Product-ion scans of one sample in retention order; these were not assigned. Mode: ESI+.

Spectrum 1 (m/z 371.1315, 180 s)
mz_values <- c(106.869, 107.050, 112.075, 132.111, 134.103, 135.088, 153.090, 157.060, 158.064, 163.145, 167.083, 174.023, 188.084, 191.139, 201.119, 236.097, 237.140, 252.050, 314.040, 326.856, 332.087, 345.193, 345.652, 349.705, 366.113, 369.148, 369.233, 371.132)
intensity_values <- c(111, 106, 115, 96, 96, 125, 137, 106, 135, 103, 144, 118, 108, 144, 103, 171, 125, 113, 111, 108, 118, 115, 118, 106, 144, 115, 291, 1000)

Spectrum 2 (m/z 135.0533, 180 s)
mz_values <- c(104.002, 106.990, 117.957, 119.081, 135.053)
intensity_values <- c(220, 203, 177, 224, 1000)

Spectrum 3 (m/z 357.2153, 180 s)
mz_values <- c(96.089, 99.041, 120.084, 142.093, 156.100, 174.076, 188.076, 191.143, 202.107, 202.122, 208.046, 209.172, 211.095, 213.076, 216.124, 224.994, 228.119, 245.148, 249.110, 250.154, 263.158, 271.099, 281.036, 281.066, 308.203, 325.115, 326.119, 357.215)
intensity_values <- c(252, 261, 214, 218, 197, 197, 226, 209, 500, 205, 265, 201, 235, 184, 872, 214, 244, 303, 209, 667, 197, 184, 218, 201, 205, 214, 278, 1000)

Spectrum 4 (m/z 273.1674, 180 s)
mz_values <- c(90.063, 110.970, 127.070, 141.095, 151.130, 162.100, 181.044, 187.035, 191.107, 194.213, 194.998, 198.040, 218.084, 219.164, 221.268, 225.173, 226.057, 227.960, 228.149, 237.186, 239.070, 239.131, 241.240, 246.155, 249.999, 252.967, 271.145, 273.170)
intensity_values <- c(121, 77, 112, 84, 87, 112, 102, 89, 125, 82, 112, 89, 105, 82, 14, 87, 125, 107, 82, 66, 57, 80, 96, 89, 82, 112, 112, 1000)

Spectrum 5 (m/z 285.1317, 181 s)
mz_values <- c(109.078, 114.093, 127.148, 131.101, 141.132, 151.037, 185.141, 197.098, 210.174, 212.134, 215.029, 215.136, 239.024, 243.048, 247.126, 247.239, 249.194, 251.167, 260.943, 266.054, 266.177, 267.165, 268.173, 273.762, 279.172, 283.113, 283.274, 285.128)
intensity_values <- c(192, 298, 192, 151, 40, 192, 202, 172, 45, 167, 242, 252, 172, 197, 217, 197, 157, 172, 167, 86, 192, 212, 177, 217, 126, 192, 217, 1000)

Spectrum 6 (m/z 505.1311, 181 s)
mz_values <- c(102.076, 106.052, 139.044, 151.042, 191.165, 203.116, 209.151, 213.193, 219.028, 227.051, 230.145, 255.170, 263.087, 265.146, 289.112, 307.166, 371.208, 371.238, 383.765, 416.123, 427.219, 437.688, 478.971, 484.996, 495.734, 499.940, 503.116, 505.132)
intensity_values <- c(268, 263, 244, 268, 234, 230, 531, 230, 244, 254, 239, 225, 230, 254, 234, 234, 225, 249, 244, 330, 230, 239, 254, 330, 321, 297, 230, 1000)

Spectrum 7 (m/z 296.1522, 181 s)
mz_values <- c(107.085, 109.111, 120.079, 139.050, 149.134, 157.103, 177.051, 177.093, 179.057, 181.043, 185.117, 194.066, 199.071, 219.090, 223.073, 226.042, 230.133, 236.182, 237.146, 242.152, 247.245, 267.086, 277.142, 279.121, 279.195, 280.143, 294.142, 296.150)
intensity_values <- c(445, 852, 420, 654, 654, 457, 420, 445, 432, 519, 383, 593, 482, 432, 531, 630, 642, 543, 457, 593, 617, 543, 519, 543, 432, 457, 531, 1000)

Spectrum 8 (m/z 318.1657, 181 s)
mz_values <- c(116.077, 125.091, 168.057, 177.056, 188.095, 189.040, 199.060, 219.090, 226.105, 229.138, 233.111, 243.038, 250.043, 252.050, 254.894, 259.089, 263.168, 264.059, 265.059, 274.176, 281.139, 284.045, 299.057, 299.109, 299.160, 300.210, 315.699, 318.163)
intensity_values <- c(222, 193, 230, 210, 263, 156, 193, 198, 189, 251, 156, 161, 169, 202, 177, 177, 185, 189, 247, 181, 161, 235, 222, 165, 165, 165, 206, 1000)

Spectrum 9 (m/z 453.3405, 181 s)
mz_values <- c(151.040, 161.096, 181.043, 182.147, 185.012, 194.102, 209.162, 218.008, 218.117, 227.087, 239.138, 275.261, 278.106, 295.217, 298.207, 335.237, 339.654, 364.250, 367.671, 383.216, 434.212, 435.326, 436.319, 437.175, 445.705, 450.741, 451.242, 453.344)
intensity_values <- c(294, 265, 282, 276, 335, 265, 353, 241, 235, 288, 318, 241, 247, 271, 665, 247, 318, 247, 235, 265, 265, 418, 241, 253, 271, 318, 718, 1000)

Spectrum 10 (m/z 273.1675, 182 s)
mz_values <- c(93.068, 121.060, 137.061, 139.073, 151.084, 157.120, 172.059, 177.981, 180.075, 187.068, 191.085, 193.117, 195.048, 210.887, 210.997, 214.012, 214.140, 232.013, 238.170, 251.060, 252.082, 254.107, 256.153, 261.094, 264.075, 264.166, 265.069, 273.171)
intensity_values <- c(118, 169, 125, 129, 169, 180, 165, 110, 107, 158, 143, 154, 154, 177, 158, 151, 169, 114, 132, 147, 177, 158, 110, 158, 107, 132, 147, 1000)

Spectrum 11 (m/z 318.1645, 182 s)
mz_values <- c(89.060, 98.059, 133.085, 137.098, 153.021, 158.991, 172.074, 178.063, 179.113, 181.054, 191.116, 195.109, 199.099, 237.027, 248.934, 252.069, 272.339, 281.141, 284.078, 285.122, 289.156, 291.039, 301.152, 302.123, 302.887, 310.077, 316.211, 318.165)
intensity_values <- c(98, 87, 89, 77, 81, 87, 65, 67, 65, 75, 87, 81, 65, 79, 65, 91, 114, 110, 89, 81, 73, 67, 75, 89, 69, 85, 93, 1000)

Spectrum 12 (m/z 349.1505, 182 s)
mz_values <- c(111.044, 121.027, 129.012, 132.096, 139.105, 153.167, 158.081, 163.041, 171.117, 185.078, 203.092, 215.137, 222.130, 229.142, 233.065, 255.075, 263.265, 265.111, 271.103, 283.184, 303.115, 305.141, 307.669, 313.188, 326.145, 331.133, 331.140, 347.195)
intensity_values <- c(335, 411, 291, 247, 316, 348, 297, 247, 335, 348, 893, 285, 348, 481, 310, 323, 405, 348, 266, 291, 266, 253, 348, 253, 1000, 304, 367, 374)

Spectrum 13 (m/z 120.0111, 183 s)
mz_values <- c(85.026, 96.994, 112.874, 120.010)
intensity_values <- c(144, 449, 381, 1000)

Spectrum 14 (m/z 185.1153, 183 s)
mz_values <- c(124.119, 139.111, 143.992, 150.064, 156.020, 162.029, 162.050, 163.028, 163.120, 169.084, 179.961, 180.017, 185.115)
intensity_values <- c(229, 225, 124, 183, 188, 170, 60, 138, 257, 193, 211, 147, 1000)

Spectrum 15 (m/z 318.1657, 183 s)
mz_values <- c(89.056, 99.040, 164.104, 173.051, 175.103, 177.059, 177.117, 179.108, 183.053, 186.120, 208.081, 221.135, 228.035, 229.148, 247.978, 257.239, 263.049, 269.089, 270.203, 271.027, 284.075, 293.081, 298.177, 299.081, 300.148, 303.251, 316.158, 318.165)
intensity_values <- c(130, 96, 109, 98, 105, 105, 85, 96, 88, 111, 96, 94, 132, 124, 85, 98, 92, 109, 88, 109, 113, 122, 88, 98, 100, 122, 100, 1000)

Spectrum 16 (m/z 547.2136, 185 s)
mz_values <- c(115.976, 143.996, 181.056, 184.039, 199.066, 245.086, 273.196, 285.128, 286.138, 291.100, 292.058, 339.929, 390.170, 410.028, 430.263, 467.192, 468.254, 473.576, 500.474, 516.733, 518.991, 525.195, 526.979, 527.504, 535.827, 544.903, 545.206, 547.212)
intensity_values <- c(133, 85, 94, 92, 101, 88, 136, 144, 83, 85, 85, 92, 83, 83, 90, 83, 83, 92, 87, 105, 92, 94, 92, 116, 88, 90, 227, 1000)

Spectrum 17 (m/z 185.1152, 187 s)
mz_values <- c(85.028, 111.041, 121.101, 127.090, 142.962, 143.994, 151.037, 169.027, 170.058, 173.098, 185.116)
intensity_values <- c(369, 255, 354, 404, 248, 199, 447, 248, 270, 454, 1000)

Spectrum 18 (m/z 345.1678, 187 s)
mz_values <- c(89.056, 97.067, 109.068, 115.112, 131.995, 137.064, 145.070, 164.074, 167.022, 181.049, 183.133, 189.097, 198.149, 199.029, 204.072, 205.096, 206.054, 240.065, 256.127, 274.094, 280.076, 298.122, 301.089, 303.295, 319.106, 327.168, 332.163, 343.212)
intensity_values <- c(250, 201, 250, 277, 321, 1000, 272, 212, 212, 239, 223, 234, 212, 304, 293, 250, 288, 250, 250, 283, 315, 245, 212, 239, 408, 370, 266, 359)

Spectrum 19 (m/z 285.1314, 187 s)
mz_values <- c(87.052, 98.059, 114.091, 115.095, 115.115, 125.098, 137.098, 161.026, 165.071, 184.050, 191.140, 199.079, 214.085, 217.275, 219.019, 225.182, 228.161, 230.824, 234.986, 257.118, 262.994, 265.114, 268.040, 268.105, 272.119, 275.213, 280.996, 285.132)
intensity_values <- c(33, 24, 94, 22, 32, 28, 22, 28, 30, 25, 25, 31, 28, 30, 27, 24, 23, 40, 24, 30, 33, 35, 22, 24, 33, 31, 30, 1000)

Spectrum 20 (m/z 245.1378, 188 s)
mz_values <- c(77.035, 97.100, 107.087, 107.103, 109.099, 125.066, 125.104, 130.998, 135.054, 135.084, 135.927, 153.130, 162.934, 171.104, 171.149, 179.004, 182.059, 186.030, 189.114, 191.107, 201.831, 214.082, 224.928, 227.090, 227.128, 228.134, 237.033, 245.137)
intensity_values <- c(194, 219, 209, 146, 194, 252, 335, 228, 281, 257, 97, 306, 160, 184, 184, 194, 136, 97, 359, 223, 73, 233, 233, 184, 442, 209, 257, 1000)

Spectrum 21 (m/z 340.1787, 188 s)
mz_values <- c(81.045, 89.062, 90.065, 99.078, 131.078, 135.063, 148.051, 149.023, 177.107, 191.029, 199.119, 208.006, 211.156, 217.040, 219.101, 222.148, 225.023, 239.117, 256.943, 280.186, 306.212, 310.087, 313.145, 315.116, 319.115, 325.226, 338.113, 340.178)
intensity_values <- c(79, 101, 92, 81, 81, 84, 117, 88, 90, 75, 95, 105, 83, 88, 88, 83, 121, 75, 79, 128, 75, 182, 97, 95, 106, 110, 84, 1000)

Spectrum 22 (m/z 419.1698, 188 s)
mz_values <- c(167.069, 173.059, 173.117, 181.043, 190.063, 191.069, 193.089, 199.085, 202.067, 203.068, 205.085, 206.093, 217.084, 218.087, 219.091, 235.094, 236.101, 247.092, 254.240, 265.109, 330.106, 366.113, 369.137, 371.142, 383.147, 401.166, 402.228, 411.786)
intensity_values <- c(285, 448, 141, 147, 219, 160, 147, 144, 387, 275, 1000, 267, 475, 179, 216, 373, 152, 216, 144, 339, 224, 160, 195, 195, 237, 235, 203, 168)

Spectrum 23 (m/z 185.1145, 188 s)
mz_values <- c(82.918, 97.045, 98.959, 114.970, 120.863, 125.022, 125.958, 127.096, 128.949, 142.039, 143.968, 143.999, 145.958, 161.006, 163.133, 167.107, 185.114)
intensity_values <- c(191, 335, 304, 196, 155, 180, 160, 227, 217, 165, 242, 180, 217, 268, 242, 191, 1000)

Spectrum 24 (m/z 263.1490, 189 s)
mz_values <- c(84.971, 107.087, 109.103, 110.947, 113.059, 114.065, 117.069, 125.094, 156.052, 171.104, 173.058, 174.065, 180.949, 186.101, 189.111, 205.084, 217.088, 218.149, 223.097, 227.126, 227.150, 230.109, 235.096, 245.143, 246.142, 247.125, 250.096, 260.160)
intensity_values <- c(231, 306, 317, 323, 919, 226, 258, 247, 247, 344, 581, 237, 242, 253, 306, 1000, 495, 306, 242, 301, 306, 226, 306, 247, 242, 247, 231, 242)

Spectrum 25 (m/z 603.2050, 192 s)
mz_values <- c(181.054, 190.058, 195.106, 200.178, 227.056, 228.083, 230.070, 245.066, 263.080, 277.125, 329.104, 399.206, 414.255, 415.165, 415.226, 415.317, 416.168, 433.171, 440.144, 441.140, 441.165, 475.530, 486.224, 510.729, 517.819, 547.911, 564.458, 603.205)
intensity_values <- c(79, 51, 50, 50, 137, 51, 48, 184, 106, 48, 47, 49, 50, 608, 59, 58, 164, 80, 62, 72, 76, 60, 64, 47, 62, 54, 53, 1000)

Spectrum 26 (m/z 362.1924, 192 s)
mz_values <- c(89.057, 111.044, 134.087, 136.045, 147.058, 155.102, 171.027, 177.109, 181.047, 184.044, 187.147, 190.122, 190.146, 195.101, 199.136, 207.000, 217.125, 223.073, 237.103, 260.157, 264.137, 275.073, 313.984, 344.156, 346.147, 354.111, 359.163, 362.192)
intensity_values <- c(143, 143, 137, 153, 153, 150, 168, 153, 146, 134, 134, 143, 184, 137, 162, 184, 137, 134, 212, 137, 146, 140, 181, 150, 159, 165, 199, 1000)

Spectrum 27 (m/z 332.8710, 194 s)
mz_values <- c(102.096, 123.112, 133.046, 148.111, 202.109, 216.124, 220.095, 228.011, 228.095, 231.145, 236.950, 238.090, 245.145, 247.058, 249.892, 250.150, 258.101, 261.833, 263.079, 268.095, 273.094, 273.189, 279.185, 290.070, 315.197, 317.202, 331.174, 332.873)
intensity_values <- c(333, 448, 273, 242, 303, 842, 279, 236, 260, 267, 352, 242, 297, 321, 339, 515, 279, 643, 267, 267, 370, 242, 255, 273, 297, 249, 521, 1000)

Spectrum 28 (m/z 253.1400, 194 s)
mz_values <- c(109.099, 117.039, 125.060, 135.082, 147.048, 156.963, 165.074, 204.072, 208.055, 208.149, 211.072, 219.214, 222.978, 224.165, 231.106, 235.044, 237.226, 247.070, 249.053, 249.091, 253.142)
intensity_values <- c(197, 185, 217, 125, 177, 153, 217, 197, 52, 221, 92, 129, 221, 149, 48, 153, 129, 100, 125, 153, 1000)

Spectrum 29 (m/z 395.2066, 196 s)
mz_values <- c(105.069, 113.061, 133.083, 139.040, 139.070, 177.091, 177.113, 182.997, 188.103, 197.993, 207.095, 210.122, 213.088, 221.150, 222.148, 241.000, 267.181, 269.083, 279.136, 293.076, 318.103, 321.129, 335.183, 375.184, 379.200, 392.697, 393.192, 395.205)
intensity_values <- c(379, 333, 314, 307, 288, 359, 536, 288, 281, 294, 523, 301, 353, 359, 320, 281, 353, 333, 379, 320, 340, 314, 294, 320, 320, 425, 994, 1000)

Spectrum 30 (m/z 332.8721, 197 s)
mz_values <- c(78.930, 95.082, 123.118, 143.091, 156.100, 165.095, 181.022, 181.086, 183.066, 187.003, 190.126, 203.099, 204.109, 216.127, 220.845, 221.135, 223.151, 227.063, 228.179, 231.181, 245.068, 262.166, 285.193, 290.067, 295.166, 308.060, 326.972, 331.204)
intensity_values <- c(394, 414, 1000, 539, 452, 442, 356, 567, 375, 539, 635, 500, 365, 539, 461, 433, 365, 414, 452, 365, 567, 664, 375, 356, 414, 461, 404, 375)

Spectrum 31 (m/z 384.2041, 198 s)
mz_values <- c(89.060, 124.090, 125.085, 131.065, 133.085, 155.100, 161.123, 172.095, 177.113, 190.976, 201.038, 221.023, 241.120, 254.025, 283.107, 296.210, 302.085, 319.105, 325.169, 343.190, 362.776, 372.243, 373.049, 377.728, 379.132, 382.222, 382.303, 384.202)
intensity_values <- c(220, 297, 231, 241, 379, 390, 231, 241, 333, 246, 277, 205, 292, 241, 215, 251, 220, 231, 210, 220, 277, 220, 195, 241, 220, 236, 210, 1000)

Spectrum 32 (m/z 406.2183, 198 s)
mz_values <- c(84.043, 121.064, 122.064, 127.070, 133.099, 143.103, 149.025, 155.097, 157.063, 157.932, 254.120, 267.149, 267.318, 281.093, 306.979, 316.219, 321.029, 342.660, 345.120, 349.099, 353.188, 365.197, 381.902, 396.216, 397.175, 404.193, 404.701, 406.218)
intensity_values <- c(40, 45, 57, 35, 40, 45, 43, 69, 39, 41, 37, 35, 43, 53, 53, 46, 47, 42, 40, 40, 46, 36, 42, 36, 45, 87, 38, 1000)

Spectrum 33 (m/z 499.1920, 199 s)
mz_values <- c(175.088, 177.091, 185.047, 237.153, 247.058, 262.060, 283.151, 285.176, 299.092, 299.202, 308.070, 340.113, 343.201, 360.201, 360.847, 364.251, 373.134, 405.174, 416.234, 440.168, 445.067, 463.695, 469.275, 471.756, 481.181, 496.684, 497.191, 499.194)
intensity_values <- c(196, 196, 241, 210, 277, 174, 201, 237, 223, 210, 223, 295, 237, 188, 183, 210, 196, 219, 183, 179, 188, 183, 214, 179, 183, 183, 250, 1000)

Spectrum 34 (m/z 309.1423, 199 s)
mz_values <- c(107.083, 113.063, 121.099, 131.094, 137.063, 153.911, 166.126, 184.215, 195.101, 197.056, 201.007, 213.155, 219.812, 223.133, 256.121, 261.323, 262.098, 263.104, 273.133, 275.172, 282.094, 290.080, 291.138, 292.137, 293.140, 303.223, 307.153, 309.143)
intensity_values <- c(406, 197, 197, 176, 197, 201, 164, 205, 160, 258, 184, 180, 160, 152, 234, 152, 193, 229, 168, 160, 205, 188, 463, 193, 229, 188, 197, 1000)

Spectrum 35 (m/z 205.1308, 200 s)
mz_values <- c(97.030, 99.080, 113.050, 118.944, 129.860, 145.890, 146.923, 146.959, 146.998, 149.025, 160.053, 174.052, 178.121, 179.121, 180.963, 183.010, 185.102, 186.017, 186.223, 189.112, 189.133, 190.023, 190.111, 193.075, 197.134, 197.221, 201.187, 205.131)
intensity_values <- c(41, 60, 38, 40, 44, 38, 57, 44, 55, 51, 38, 52, 101, 47, 47, 46, 56, 49, 24, 37, 64, 49, 45, 56, 47, 43, 54, 1000)

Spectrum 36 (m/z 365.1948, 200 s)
mz_values <- c(113.071, 123.110, 139.047, 160.086, 163.064, 174.107, 194.116, 201.088, 206.200, 244.162, 251.198, 256.150, 265.142, 279.115, 290.256, 291.202, 301.100, 308.164, 309.709, 324.072, 327.000, 328.167, 331.885, 338.033, 363.177, 363.230, 363.261, 365.196)
intensity_values <- c(198, 237, 168, 168, 168, 203, 155, 177, 177, 194, 203, 190, 177, 172, 181, 172, 233, 198, 315, 224, 168, 211, 190, 172, 246, 164, 302, 1000)

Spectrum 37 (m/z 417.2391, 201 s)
mz_values <- c(89.057, 134.085, 144.076, 184.107, 188.103, 195.129, 209.095, 210.116, 221.135, 223.172, 233.076, 233.111, 252.135, 263.074, 286.110, 298.116, 298.174, 327.134, 339.229, 351.702, 356.094, 361.685, 376.730, 394.128, 395.223, 395.737, 415.171, 417.236)
intensity_values <- c(719, 355, 422, 363, 444, 489, 370, 415, 415, 319, 1000, 341, 474, 333, 355, 467, 326, 415, 393, 415, 481, 474, 393, 363, 370, 407, 400, 363)

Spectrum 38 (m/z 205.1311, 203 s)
mz_values <- c(76.993, 102.992, 110.105, 113.967, 140.036, 145.934, 147.959, 153.857, 162.820, 165.171, 166.082, 173.080, 178.120, 178.142, 179.124, 180.070, 180.784, 181.943, 186.033, 187.027, 194.095, 195.079, 196.133, 205.132)
intensity_values <- c(19, 17, 14, 15, 17, 17, 14, 13, 17, 17, 21, 17, 128, 21, 21, 19, 19, 18, 22, 14, 28, 22, 24, 1000)

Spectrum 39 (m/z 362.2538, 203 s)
mz_values <- c(81.070, 99.080, 109.101, 115.074, 139.049, 142.094, 173.083, 179.143, 205.136, 213.111, 230.797, 231.051, 247.167, 251.126, 251.198, 257.074, 262.208, 263.081, 275.142, 304.131, 311.122, 319.694, 325.800, 326.229, 347.244, 351.187, 360.189, 362.250)
intensity_values <- c(393, 438, 428, 544, 438, 447, 500, 527, 500, 402, 402, 447, 455, 402, 679, 527, 411, 411, 420, 428, 402, 536, 518, 1000, 411, 482, 411, 420)

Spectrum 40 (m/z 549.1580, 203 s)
mz_values <- c(98.985, 136.054, 144.102, 208.086, 249.050, 255.151, 295.197, 298.153, 300.007, 306.077, 312.056, 314.160, 337.208, 361.247, 365.216, 448.140, 490.743, 504.675, 509.997, 515.175, 527.833, 535.165, 537.717, 545.939, 546.734, 547.203, 547.348, 549.157)
intensity_values <- c(117, 158, 117, 143, 122, 132, 140, 127, 114, 125, 114, 125, 158, 122, 138, 114, 117, 132, 148, 132, 127, 117, 135, 143, 117, 114, 117, 1000)

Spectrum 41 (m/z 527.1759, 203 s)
mz_values <- c(123.042, 153.052, 177.109, 181.049, 182.052, 185.077, 218.993, 230.788, 233.075, 241.077, 244.137, 246.077, 251.132, 267.074, 280.866, 325.085, 326.103, 343.097, 345.131, 352.258, 367.168, 368.049, 372.120, 433.193, 435.266, 494.280, 508.749, 524.248)
intensity_values <- c(121, 100, 130, 1000, 181, 179, 100, 97, 214, 151, 104, 135, 104, 97, 144, 135, 116, 107, 114, 102, 102, 141, 97, 151, 107, 125, 132, 121)

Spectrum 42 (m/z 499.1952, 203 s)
mz_values <- c(101.077, 151.043, 169.049, 191.039, 197.104, 203.076, 214.024, 225.116, 231.118, 233.084, 246.112, 272.168, 289.149, 337.075, 341.126, 369.023, 412.186, 421.100, 425.056, 451.273, 463.986, 467.682, 492.175, 495.885, 497.145, 497.264, 497.693, 499.193)
intensity_values <- c(156, 144, 214, 180, 147, 165, 177, 165, 187, 187, 199, 177, 171, 150, 156, 150, 208, 156, 147, 174, 162, 156, 153, 202, 180, 183, 165, 1000)

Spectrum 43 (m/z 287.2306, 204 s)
mz_values <- c(110.084, 114.065, 121.097, 122.106, 127.108, 135.082, 162.973, 167.040, 172.981, 184.115, 184.169, 185.131, 185.177, 193.081, 193.131, 199.074, 214.138, 239.123, 240.139, 242.168, 251.050, 260.988, 265.078, 272.923, 276.070, 280.899, 285.283, 287.230)
intensity_values <- c(342, 315, 302, 383, 255, 228, 342, 248, 409, 362, 1000, 389, 550, 309, 329, 262, 228, 221, 215, 255, 242, 242, 228, 215, 322, 302, 302, 470)

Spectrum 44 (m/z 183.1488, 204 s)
mz_values <- c(97.972, 97.990, 98.989, 123.921, 125.982, 127.110, 131.035, 141.963, 142.970, 143.996, 150.064, 156.020, 156.139, 157.146, 158.838, 159.056, 159.958, 160.978, 161.999, 165.094, 168.178, 179.001, 183.150)
intensity_values <- c(130, 206, 193, 193, 189, 185, 214, 118, 118, 219, 235, 185, 1000, 349, 181, 227, 172, 248, 210, 156, 193, 181, 571)

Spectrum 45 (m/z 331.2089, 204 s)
mz_values <- c(83.086, 89.060, 101.061, 145.022, 154.009, 167.011, 205.119, 228.152, 231.090, 235.080, 243.162, 247.108, 264.903, 267.164, 269.719, 273.170, 285.175, 288.209, 289.108, 289.210, 295.057, 304.127, 314.051, 315.176, 320.103, 321.089, 329.205, 331.209)
intensity_values <- c(172, 117, 133, 133, 162, 143, 110, 143, 120, 159, 127, 120, 140, 133, 127, 156, 107, 143, 140, 162, 143, 169, 133, 169, 123, 117, 159, 1000)

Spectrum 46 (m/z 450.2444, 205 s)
mz_values <- c(89.070, 101.067, 133.085, 142.089, 177.109, 220.074, 226.051, 233.078, 234.066, 237.054, 255.106, 269.105, 293.068, 298.174, 299.150, 304.068, 307.254, 365.162, 391.208, 393.189, 400.280, 413.127, 413.179, 429.137, 433.214, 435.205, 439.750, 450.244)
intensity_values <- c(143, 93, 119, 93, 91, 105, 126, 100, 105, 115, 91, 105, 115, 100, 105, 93, 112, 100, 93, 105, 107, 122, 98, 93, 93, 103, 107, 1000)

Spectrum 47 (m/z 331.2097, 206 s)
mz_values <- c(126.054, 158.943, 161.094, 161.122, 181.051, 191.060, 196.964, 197.151, 197.179, 220.092, 227.114, 235.132, 240.191, 247.180, 250.153, 253.799, 261.117, 261.146, 268.167, 275.126, 283.083, 299.153, 312.118, 315.158, 319.157, 325.172, 329.195, 331.210)
intensity_values <- c(52, 54, 57, 53, 78, 50, 53, 53, 59, 57, 77, 92, 81, 75, 53, 67, 52, 57, 63, 56, 53, 63, 63, 57, 63, 68, 64, 1000)

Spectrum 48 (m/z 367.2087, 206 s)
mz_values <- c(140.092, 157.053, 181.078, 183.109, 197.117, 198.956, 204.052, 205.125, 210.143, 247.089, 249.075, 251.129, 255.014, 270.929, 277.201, 287.096, 288.115, 303.171, 309.167, 309.198, 322.174, 349.196, 350.203, 353.094, 357.123, 360.249, 365.194, 367.211)
intensity_values <- c(245, 191, 186, 241, 200, 236, 268, 200, 232, 186, 186, 186, 218, 250, 236, 218, 200, 200, 350, 200, 218, 341, 291, 295, 259, 191, 523, 1000)

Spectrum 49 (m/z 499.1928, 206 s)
mz_values <- c(151.034, 158.076, 183.115, 185.079, 185.136, 199.147, 237.131, 281.199, 291.104, 292.112, 293.119, 295.073, 295.095, 311.199, 333.074, 359.121, 367.202, 381.128, 384.198, 385.731, 395.200, 408.861, 426.657, 440.138, 461.718, 496.207, 497.206, 499.190)
intensity_values <- c(188, 188, 209, 181, 177, 202, 184, 170, 177, 181, 202, 184, 181, 191, 217, 173, 181, 181, 184, 188, 173, 195, 188, 191, 220, 184, 357, 1000)

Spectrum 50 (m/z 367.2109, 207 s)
mz_values <- c(121.040, 123.044, 133.064, 143.084, 185.120, 214.198, 217.119, 229.072, 233.075, 234.118, 239.083, 249.141, 251.127, 252.123, 285.175, 292.163, 299.157, 305.200, 306.160, 309.168, 310.164, 315.836, 316.721, 327.202, 351.207, 365.128, 365.196, 367.210)
intensity_values <- c(184, 163, 163, 208, 163, 167, 150, 204, 160, 139, 143, 170, 507, 143, 139, 156, 190, 177, 163, 303, 146, 139, 194, 180, 177, 177, 687, 1000)

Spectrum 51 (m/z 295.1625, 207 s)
mz_values <- c(97.030, 98.888, 110.000, 121.043, 121.062, 126.101, 177.091, 189.130, 193.158, 208.210, 211.133, 216.894, 217.084, 238.146, 241.141, 254.157, 255.046, 259.201, 261.104, 263.042, 263.161, 264.082, 277.154, 278.157, 279.130, 279.192, 285.061, 295.160)
intensity_values <- c(390, 342, 293, 447, 317, 333, 398, 374, 471, 537, 350, 471, 382, 406, 301, 350, 374, 382, 350, 382, 317, 350, 918, 333, 463, 342, 382, 1000)

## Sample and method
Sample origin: Homo sapiens
Instrument: maXis
Study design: Skin molecules were sampled by swabbing the hands of volunteers and their mobile phones to test whether traces of a person can be detected on objects. Runs cover several hand samples per volunteer plus one phone sample.
Sample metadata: material: hand skin swab; extract: ethanol-water (1:1); method: C18 reverse phase, ESI positive, maXis; clinical group: healthy
Data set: Trace detection of skin molecules on objects Volunteers 1-11 MS/MS Data
